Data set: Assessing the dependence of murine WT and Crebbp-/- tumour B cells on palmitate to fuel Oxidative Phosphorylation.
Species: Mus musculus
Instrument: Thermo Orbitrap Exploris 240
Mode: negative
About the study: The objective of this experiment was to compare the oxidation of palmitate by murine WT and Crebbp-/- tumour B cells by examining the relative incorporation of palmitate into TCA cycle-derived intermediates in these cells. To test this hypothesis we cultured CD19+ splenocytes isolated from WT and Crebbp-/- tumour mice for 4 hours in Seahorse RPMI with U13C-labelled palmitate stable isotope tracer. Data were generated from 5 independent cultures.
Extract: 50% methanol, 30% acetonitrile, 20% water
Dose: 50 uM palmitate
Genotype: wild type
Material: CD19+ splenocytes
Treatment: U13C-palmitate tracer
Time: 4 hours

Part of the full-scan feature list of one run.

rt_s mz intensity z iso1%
120 165.058 1.2e5 - -
120 179.056 4.8e4 - -
120 149.001 4.2e4 - -
121 154.041 3.5e5 - -
121 811.532 3.9e4 - -
122 149.108 5.9e5 - -
122 162.960 4.7e4 - -
122 228.932 4.3e4 - -
123 170.997 5.1e5 - -
123 101.043 1.6e5 - -
123 154.947 4.3e4 - -
123 188.939 4.0e4 - -
123 603.119 3.9e4 - -
123 173.957 3.7e4 - -
124 172.958 1.9e5 - -
124 208.043 3.6e4 - -
128 182.964 4.3e5 - -
128 165.058 1.3e5 - -
128 106.041 1.1e5 - -
128 239.023 5.2e4 - -
128 377.983 3.8e4 - -
129 232.925 3.7e4 - -
130 168.082 5.0e4 - -
130 491.991 4.8e4 - -
131 147.030 3.4e4 - -
132 165.058 1.4e5 - -
132 121.041 4.9e4 - -
132 115.004 4.3e5 - -
132 103.999 2.9e5 - -
132 298.914 5.5e4 - -
132 86.043 4.5e4 - -
132 195.997 3.9e4 - -
133 470.009 8.4e4 - -
133 75.017 7.4e4 - -
134 75.012 1.1e5 - -
134 75.000 9.7e4 - -
134 485.069 4.1e4 - -
135 176.010 4.6e5 - -
135 98.949 3.7e5 - -
135 300.026 4.7e4 - -
135 301.072 4.0e4 - -
135 91.030 3.8e4 - -
136 100.946 1.5e5 - -
136 410.042 8.7e4 - -
136 76.988 5.5e4 - -
137 313.078 5.1e4 - -
137 787.532 4.6e4 - -
137 336.898 3.8e4 - -
138 129.019 5.1e5 - -
138 154.041 4.2e5 - -
138 194.906 1.1e5 - -
138 258.921 8.9e4 - -
138 75.018 8.4e4 - -
138 79.957 7.2e4 - -
138 325.311 4.8e4 - -
139 220.179 5.6e4 - -
139 295.228 3.8e4 - -
140 108.996 2.3e5 - -
141 73.030 4.6e5 - -
141 220.936 7.7e4 - -
141 95.070 3.9e4 - -
142 164.061 1.9e5 - -
142 255.160 4.6e4 - -
142 283.228 4.1e4 - -
143 91.022 5.4e5 - -
143 227.202 3.3e5 - -
143 185.118 2.4e5 - -
143 297.280 7.7e4 - -
143 163.088 5.6e4 - -
144 197.155 1.7e5 1 14
144 169.123 1.2e5 - -
144 175.124 1.0e5 - -
144 444.199 6.3e4 - -
144 168.030 5.7e4 - -
145 281.249 6.3e5 1 20
145 241.217 4.9e5 1 19
145 269.249 4.8e5 1 17
145 189.140 2.1e5 1 17
145 213.150 1.3e5 - -
145 108.082 9.6e4 - -
145 299.202 7.6e4 - -
145 159.007 6.3e4 - -
145 82.043 6.0e4 - -
145 279.233 4.9e4 - -
145 136.090 4.2e4 - -
145 141.029 4.1e4 - -
145 299.044 3.6e4 - -
145 254.221 3.5e4 - -
145 199.170 2.5e5 1 13
145 171.139 2.3e5 - -
145 141.092 2.0e5 - -
145 143.108 1.7e5 - -
145 175.002 1.2e5 - -
145 199.007 8.9e4 - -
145 183.139 8.7e4 - -
145 177.092 8.1e4 - -
145 241.181 7.2e4 - -
145 239.202 6.0e4 - -
145 309.280 5.1e4 - -
145 166.041 4.2e4 - -
